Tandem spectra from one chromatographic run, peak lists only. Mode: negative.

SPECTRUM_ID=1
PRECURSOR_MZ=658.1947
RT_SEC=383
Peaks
140.009  0.027
214.048  1.000
596.272  0.052
596.379  0.018
//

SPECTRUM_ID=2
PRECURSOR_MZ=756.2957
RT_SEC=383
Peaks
174.018  0.037
214.050  0.780
215.052  0.037
220.070  0.037
314.120  0.074
367.104  0.037
451.084  0.074
466.119  0.037
504.117  0.037
504.146  0.037
535.203  0.430
536.215  0.037
596.272  0.074
726.327  0.037
756.301  1.000
//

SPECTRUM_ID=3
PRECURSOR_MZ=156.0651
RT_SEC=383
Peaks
59.013  0.400
60.018  0.200
66.032  0.200
67.028  0.400
67.038  0.200
68.034  0.200
72.995  0.200
74.028  0.400
80.037  0.200
81.044  0.400
82.048  0.600
93.047  1.000
94.051  0.400
95.045  0.200
95.052  0.400
95.060  0.200
110.040  0.200
139.033  0.200
//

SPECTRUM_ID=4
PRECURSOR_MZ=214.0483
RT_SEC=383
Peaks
78.961  1.000
140.011  0.107
152.995  0.028
//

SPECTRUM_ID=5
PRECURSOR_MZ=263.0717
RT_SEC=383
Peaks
46.995  0.026
78.958  1.000
99.008  0.080
115.000  0.012
140.014  0.204
152.991  0.104
201.038  0.018
//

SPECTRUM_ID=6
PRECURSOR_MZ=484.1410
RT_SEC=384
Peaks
78.958  0.024
140.009  0.068
152.995  0.040
214.048  1.000
269.018  0.041
//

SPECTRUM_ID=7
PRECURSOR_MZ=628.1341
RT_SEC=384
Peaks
78.954  0.016
140.004  0.033
152.996  0.033
154.062  0.161
179.040  0.033
214.048  1.000
215.055  0.033
225.026  0.016
235.046  0.033
269.030  0.049
391.096  0.335
392.091  0.016
392.108  0.033
412.026  0.016
451.057  0.016
451.087  0.066
473.063  0.016
540.268  0.016
628.127  0.016
//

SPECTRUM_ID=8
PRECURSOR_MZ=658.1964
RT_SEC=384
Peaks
78.962  0.036
140.016  0.036
152.991  0.012
154.053  0.012
214.048  1.000
215.044  0.012
391.096  0.072
392.119  0.024
451.081  0.024
614.343  0.012
628.332  0.012
658.191  0.024
//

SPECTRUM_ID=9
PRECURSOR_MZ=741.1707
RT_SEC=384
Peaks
78.958  0.012
140.009  0.012
140.018  0.012
214.048  0.940
215.061  0.024
390.015  0.012
449.668  0.012
451.087  1.000
452.061  0.012
452.096  0.061
473.258  0.012
504.090  0.012
504.127  0.095
504.926  0.012
505.081  0.012
505.125  0.012
505.144  0.012
525.980  0.012
549.975  0.012
688.075  0.012
688.112  0.061
688.142  0.024
689.126  0.012
739.039  0.012
//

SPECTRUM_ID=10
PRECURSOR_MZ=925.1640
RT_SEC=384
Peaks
140.014  0.007
214.044  0.082
449.674  0.007
451.078  0.474
452.085  0.019
688.120  0.132
689.123  0.007
864.074  0.007
864.107  0.007
922.249  0.007
925.161  1.000
//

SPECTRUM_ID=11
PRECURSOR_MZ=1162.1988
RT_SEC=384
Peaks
214.046  0.031
214.059  0.031
451.084  0.155
452.085  0.010
688.064  0.007
688.116  0.060
689.100  0.010
925.165  0.154
926.140  0.010
1101.132  0.007
1158.484  0.007
1158.556  0.007
1162.203  1.000
//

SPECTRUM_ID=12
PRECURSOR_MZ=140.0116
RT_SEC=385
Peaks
78.959  1.000
//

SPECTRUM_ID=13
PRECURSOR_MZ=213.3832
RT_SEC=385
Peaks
78.958  1.000
140.011  0.117
152.994  0.046
//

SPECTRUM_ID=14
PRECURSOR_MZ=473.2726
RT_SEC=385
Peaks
74.022  0.015
78.961  0.029
88.037  0.015
127.051  0.015
130.063  0.015
140.011  0.109
145.062  0.029
145.092  0.015
153.000  0.029
154.058  0.044
183.107  0.015
196.105  0.015
201.135  0.117
213.138  0.058
214.048  1.000
214.142  0.015
214.161  0.015
214.173  0.015
215.042  0.029
215.050  0.015
231.141  0.044
240.131  0.015
258.146  0.029
276.920  0.058
324.236  0.044
337.981  0.044
342.247  0.029
391.095  0.044
399.240  0.029
399.274  0.058
429.241  0.044
429.258  0.029
443.257  0.357
444.255  0.044
455.253  0.058
473.276  0.794
//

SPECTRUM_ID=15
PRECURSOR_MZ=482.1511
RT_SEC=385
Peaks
78.958  0.028
128.027  0.028
128.044  0.056
130.086  0.028
140.007  0.028
145.063  0.056
152.991  0.028
184.110  0.028
201.121  0.083
201.131  0.028
214.046  0.276
214.157  0.028
215.050  0.083
223.105  0.028
227.093  0.028
227.106  0.028
231.145  0.056
244.055  0.028
245.042  0.028
245.088  0.028
245.112  0.318
256.145  0.028
267.097  1.000
268.099  0.028
385.251  0.028
399.265  0.028
443.239  0.083
443.251  0.056
443.275  0.056
455.256  0.056
473.242  0.056
473.270  0.237
473.300  0.056
//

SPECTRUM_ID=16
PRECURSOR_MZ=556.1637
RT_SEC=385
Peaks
78.958  0.013
140.007  0.017
214.048  1.000
215.054  0.012
//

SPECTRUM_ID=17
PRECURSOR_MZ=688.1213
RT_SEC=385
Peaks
78.957  0.016
140.016  0.015
214.046  1.000
215.054  0.013
451.078  0.905
452.078  0.015
688.115  0.095
//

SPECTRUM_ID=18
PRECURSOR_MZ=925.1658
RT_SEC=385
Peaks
214.046  0.148
451.081  0.641
452.087  0.022
688.122  0.121
689.125  0.009
864.093  0.007
925.160  1.000
//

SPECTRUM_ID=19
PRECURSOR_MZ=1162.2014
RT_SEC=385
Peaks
214.048  0.047
451.083  0.230
452.078  0.006
688.119  0.065
925.151  0.203
926.164  0.010
926.190  0.006
1158.482  0.006
1158.516  0.006
1162.187  1.000
//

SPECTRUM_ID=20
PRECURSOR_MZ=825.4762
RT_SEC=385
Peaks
150.045  0.072
214.048  0.072
344.030  0.072
344.043  0.072
373.173  0.036
413.067  0.036
437.028  0.036
455.874  0.036
497.272  0.036
506.075  0.036
527.992  0.036
588.107  0.487
588.144  0.036
589.109  0.072
589.123  0.036
610.079  0.072
642.976  0.036
653.372  0.036
702.908  0.036
702.949  0.072
703.985  0.072
765.024  0.036
766.078  0.036
781.450  1.000
782.440  0.072
782.464  0.179
822.924  0.072
//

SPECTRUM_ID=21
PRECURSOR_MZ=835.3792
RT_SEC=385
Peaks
214.048  0.047
361.010  0.024
451.086  0.047
518.235  0.047
588.114  0.094
714.282  0.024
731.342  0.047
748.492  0.024
781.415  0.047
781.438  0.071
781.478  0.094
782.468  0.024
805.335  0.024
817.374  0.047
825.380  0.047
825.433  0.094
825.481  0.217
826.462  0.024
826.519  0.024
835.373  1.000
//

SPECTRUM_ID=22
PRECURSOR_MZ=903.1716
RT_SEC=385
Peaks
214.046  0.031
429.066  0.008
451.075  0.047
452.078  0.013
473.050  0.021
627.063  0.046
650.114  0.008
666.133  0.040
667.120  0.008
685.931  0.008
685.960  0.008
688.037  0.012
688.111  0.643
689.107  0.071
781.046  0.008
835.369  0.029
836.377  0.008
842.047  0.008
842.104  0.017
900.318  0.008
901.338  0.008
903.162  1.000
//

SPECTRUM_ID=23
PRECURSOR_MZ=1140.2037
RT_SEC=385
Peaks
214.046  0.018
214.058  0.018
439.903  0.009
451.104  0.009
627.039  0.009
666.094  0.009
666.126  0.018
688.119  0.066
689.088  0.018
689.114  0.018
864.077  0.009
903.115  0.027
903.178  0.111
903.474  0.009
903.537  0.009
904.171  0.018
904.209  0.009
925.164  0.150
926.122  0.018
926.139  0.009
926.173  0.027
958.066  0.009
1018.981  0.009
1019.043  0.009
1019.111  0.018
1078.956  0.009
1079.066  0.009
1079.126  0.009
1080.151  0.018
1080.230  0.009
1080.276  0.018
1080.863  0.009
1080.946  0.009
1136.592  0.018
1136.644  0.009
1140.200  1.000
//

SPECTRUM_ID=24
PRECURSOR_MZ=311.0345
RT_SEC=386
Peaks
74.010  1.000
86.021  0.333
89.020  0.333
93.043  0.333
102.054  0.667
112.075  0.333
114.014  0.333
114.028  0.333
114.053  1.000
128.036  1.000
128.048  0.333
131.041  0.333
146.033  1.000
155.065  0.333
156.064  0.333
192.032  0.667
192.042  0.333
//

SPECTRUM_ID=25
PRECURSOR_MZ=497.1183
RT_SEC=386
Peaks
78.963  0.103
93.048  0.034
119.031  0.034
140.014  0.068
145.065  0.034
152.991  0.034
154.060  0.276
154.072  0.068
155.042  0.034
155.065  0.137
180.061  0.034
214.044  1.000
231.148  0.034
236.035  0.068
282.055  0.034
372.203  0.034
391.092  0.034
443.222  0.034
443.257  0.068
443.269  0.068
444.243  0.034
473.270  0.137
474.264  0.034
//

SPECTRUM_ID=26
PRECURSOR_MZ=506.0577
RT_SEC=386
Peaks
78.961  0.132
140.006  0.066
152.996  0.066
154.064  0.132
179.040  0.066
180.053  0.066
191.044  0.066
214.046  1.000
215.044  0.132
223.034  0.132
225.019  0.132
235.033  0.066
269.018  0.586
292.991  0.066
367.021  0.066
428.057  0.066
472.073  0.066
473.240  0.066
473.270  0.066
506.060  0.132
//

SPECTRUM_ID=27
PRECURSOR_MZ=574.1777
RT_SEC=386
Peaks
140.014  0.039
214.044  1.000
225.038  0.019
269.018  0.039
269.027  0.019
338.157  0.019
359.118  0.039
359.126  0.039
360.013  0.019
360.037  0.019
530.219  0.019
//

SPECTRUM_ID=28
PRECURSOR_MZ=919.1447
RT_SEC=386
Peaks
150.040  0.031
152.993  0.016
214.044  0.047
344.035  0.031
437.067  0.016
451.072  0.016
467.042  0.016
582.000  0.016
588.101  0.063
588.291  0.031
589.116  0.016
621.072  0.016
643.005  0.016
643.037  0.031
666.076  0.016
666.116  0.047
682.084  0.031
704.041  0.031
704.097  0.063
858.086  0.047
919.131  1.000
//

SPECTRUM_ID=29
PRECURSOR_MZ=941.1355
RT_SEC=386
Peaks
214.046  0.293
215.050  0.012
390.046  0.024
449.679  0.024
451.090  0.828
452.093  0.035
467.058  0.109
685.913  0.012
688.126  0.609
689.111  0.024
689.148  0.024
704.041  0.012
704.071  0.047
705.071  0.012
819.031  0.024
819.996  0.012
879.961  0.024
880.082  0.035
880.912  0.012
880.974  0.012
881.049  0.024
919.067  0.012
919.118  0.047
919.144  0.059
919.187  0.024
919.472  0.012
920.145  0.024
938.169  0.024
941.123  1.000
//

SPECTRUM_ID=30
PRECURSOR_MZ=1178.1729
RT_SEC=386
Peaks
214.052  0.044
451.078  0.188
452.081  0.015
467.058  0.029
650.867  0.015
688.112  0.220
704.086  0.044
704.108  0.015
919.123  0.015
919.165  0.015
925.169  0.391
925.212  0.121
925.237  0.015
926.139  0.015
926.156  0.015
926.199  0.015
941.141  0.092
941.171  0.043
941.416  0.015
1057.062  0.015
1117.042  0.015
1117.953  0.015
1174.401  0.015
1174.459  0.015
1178.175  1.000
//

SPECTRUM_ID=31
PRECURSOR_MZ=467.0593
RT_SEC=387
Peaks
78.958  0.021
140.012  0.162
152.998  0.044
214.048  1.000
215.048  0.016
271.971  0.011
//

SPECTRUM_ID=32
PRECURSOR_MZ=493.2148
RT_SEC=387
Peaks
88.040  0.059
119.034  0.029
140.012  0.117
152.993  0.029
214.046  1.000
215.048  0.029
228.098  0.146
256.051  0.029
278.098  0.029
408.164  0.029
449.176  0.117
449.188  0.117
493.214  0.059
//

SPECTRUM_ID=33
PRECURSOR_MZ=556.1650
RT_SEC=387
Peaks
78.957  0.013
140.011  0.028
152.996  0.010
214.046  1.000
215.046  0.012
//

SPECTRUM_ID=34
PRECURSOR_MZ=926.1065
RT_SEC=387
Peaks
78.959  0.025
140.011  0.040
152.991  0.019
214.048  1.000
215.050  0.031
449.670  0.013
450.666  0.013
451.090  0.620
452.081  0.632
453.080  0.025
688.123  0.109
689.118  0.235
690.129  0.019
690.152  0.013
711.094  0.013
865.077  0.019
865.106  0.013
866.107  0.013
//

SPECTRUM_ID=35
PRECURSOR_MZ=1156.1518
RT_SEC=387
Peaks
214.042  0.129
214.058  0.086
215.046  0.043
451.081  0.448
452.093  0.489
453.101  0.086
682.120  0.043
688.101  0.043
688.138  0.086
689.078  0.043
689.137  0.129
689.155  0.129
903.154  0.086
903.179  0.043
919.144  0.172
919.169  0.129
919.187  0.043
925.165  0.086
926.079  0.043
926.152  1.000
926.182  0.802
926.576  0.086
927.149  0.129
941.076  0.043
1034.009  0.043
1035.008  0.043
1035.039  0.043
1095.046  0.043
1095.106  0.043
1095.920  0.086
1096.018  0.086
1096.171  0.086
1096.218  0.043
1152.513  0.043
//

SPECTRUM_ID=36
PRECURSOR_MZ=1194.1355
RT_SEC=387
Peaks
433.177  0.052
451.069  0.104
451.093  0.052
452.075  0.052
682.084  0.052
926.126  0.052
926.169  0.052
926.558  0.052
941.089  0.104
941.128  0.474
941.145  0.208
957.066  0.052
979.149  0.104
1039.044  0.052
1073.094  0.052
1133.132  0.052
1133.880  0.052
1133.932  0.052
1134.145  0.052
1156.141  0.104
1156.179  0.104
1194.140  1.000
//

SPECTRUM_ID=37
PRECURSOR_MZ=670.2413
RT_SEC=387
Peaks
96.010  0.040
115.086  0.016
153.064  0.024
179.046  0.064
195.050  0.016
195.074  0.024
202.065  0.016
202.077  0.016
212.097  0.111
213.103  0.016
214.052  0.073
230.078  0.016
260.091  0.016
295.138  0.070
299.086  0.080
313.147  0.054
314.160  0.016
333.042  0.016
415.186  0.266
416.177  0.024
431.850  0.016
433.189  1.000
434.198  0.031
451.069  0.016
455.140  0.016
487.178  0.024
526.937  0.016
536.114  0.016
550.024  0.016
610.076  0.024
//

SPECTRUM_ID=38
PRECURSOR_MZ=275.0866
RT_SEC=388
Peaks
71.015  0.333
73.039  0.333
74.025  0.333
88.039  0.333
97.043  0.333
115.052  1.000
118.038  0.333
132.034  0.333
//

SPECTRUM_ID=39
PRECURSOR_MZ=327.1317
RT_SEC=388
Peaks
73.040  0.500
88.038  0.500
115.055  1.000
140.007  0.500
148.090  0.500
210.082  0.500
266.074  0.500
//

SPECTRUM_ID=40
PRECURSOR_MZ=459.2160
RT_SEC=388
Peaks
73.029  0.333
117.019  0.333
118.048  0.333
140.004  0.333
152.995  0.333
154.057  1.000
176.035  0.333
184.007  0.667
214.009  0.333
214.042  0.667
214.054  0.667
215.102  0.333
230.994  0.667
249.041  0.333
262.016  0.333
283.031  1.000
415.175  0.333
416.203  0.333
//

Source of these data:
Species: Homo sapiens
MS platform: ABI Sciex 6600 TripleTOF
Genotype: wild type
Strain: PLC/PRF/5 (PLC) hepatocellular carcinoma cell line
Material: Cultured cells
Sample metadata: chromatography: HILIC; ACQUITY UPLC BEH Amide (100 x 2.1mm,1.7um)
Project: A Mammalian Conserved Circular RNA CircLARP2 Regulates Hepatocellular Carcinoma Metastasis and Lipid Metabolism (Part 1)
